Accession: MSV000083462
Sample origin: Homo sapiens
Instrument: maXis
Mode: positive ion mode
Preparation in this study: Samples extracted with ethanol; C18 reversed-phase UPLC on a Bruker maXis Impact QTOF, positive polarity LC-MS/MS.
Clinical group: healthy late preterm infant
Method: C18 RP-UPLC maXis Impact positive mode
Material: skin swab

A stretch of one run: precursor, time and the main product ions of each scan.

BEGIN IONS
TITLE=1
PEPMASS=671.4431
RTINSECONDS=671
668.1266 100
667.7919 80
668.4611 68
668.7955 22
669.1310 8
667.4534 6
END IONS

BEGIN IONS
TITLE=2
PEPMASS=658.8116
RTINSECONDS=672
438.2910 100
409.2690 86
496.3342 66
467.3125 63
447.2984 63
389.2535 62
380.2486 59
505.3372 51
525.3557 50
438.7941 42
END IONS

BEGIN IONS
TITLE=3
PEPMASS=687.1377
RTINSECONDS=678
687.1385 100
447.2943 8
117.0921 6
337.1052 5
563.3824 5
525.3492 4
505.3387 4
409.2709 4
685.4296 4
467.3094 4
END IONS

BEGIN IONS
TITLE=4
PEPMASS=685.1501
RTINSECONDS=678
409.2684 100
447.2935 82
563.3829 79
679.4609 72
175.1352 68
389.2542 67
467.3076 62
496.3347 60
313.2016 56
438.2947 53
END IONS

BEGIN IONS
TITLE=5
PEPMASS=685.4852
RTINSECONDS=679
447.2958 100
409.2657 89
563.3832 74
389.2534 70
621.4270 70
438.2909 64
679.4597 63
525.3480 62
554.3731 56
505.3367 55
END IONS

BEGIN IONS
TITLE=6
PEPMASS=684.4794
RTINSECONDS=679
409.2691 100
467.3091 97
380.2481 87
447.2955 81
438.2900 79
496.3291 79
679.4581 70
117.0936 69
563.3775 61
351.2245 58
END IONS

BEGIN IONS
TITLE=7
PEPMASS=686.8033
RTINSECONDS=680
686.8040 100
467.3134 6
438.2888 6
447.2953 5
505.3395 5
496.3354 5
380.2505 4
409.2656 4
389.2517 4
621.4257 4
END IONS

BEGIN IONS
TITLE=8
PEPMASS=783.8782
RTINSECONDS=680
783.8753 100
467.8075 10
447.2955 9
467.3140 9
525.3586 8
351.2285 7
583.3870 6
438.2856 6
117.0904 6
737.5081 6
END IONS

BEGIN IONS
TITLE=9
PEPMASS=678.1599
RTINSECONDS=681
365.1381 100
337.1065 38
366.1409 19
409.2650 13
389.2538 12
525.3521 11
438.7924 9
505.3395 9
467.3080 9
438.2911 8
END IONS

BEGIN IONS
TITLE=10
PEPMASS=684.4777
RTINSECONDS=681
409.2693 100
467.3119 76
496.3310 76
438.2921 64
621.4215 59
447.2975 57
505.3424 55
679.4594 54
117.0916 51
563.3822 48
END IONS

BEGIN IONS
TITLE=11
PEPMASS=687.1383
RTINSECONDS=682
687.1379 100
467.3120 6
447.2983 5
409.2690 4
679.4675 4
563.3806 4
621.4196 4
389.2527 4
438.2887 3
380.2456 3
END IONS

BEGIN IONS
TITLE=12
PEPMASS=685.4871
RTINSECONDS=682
438.2914 100
409.7734 96
621.4233 88
467.3148 84
505.3406 84
409.2701 80
679.4651 76
117.0896 74
447.2955 73
563.3853 69
END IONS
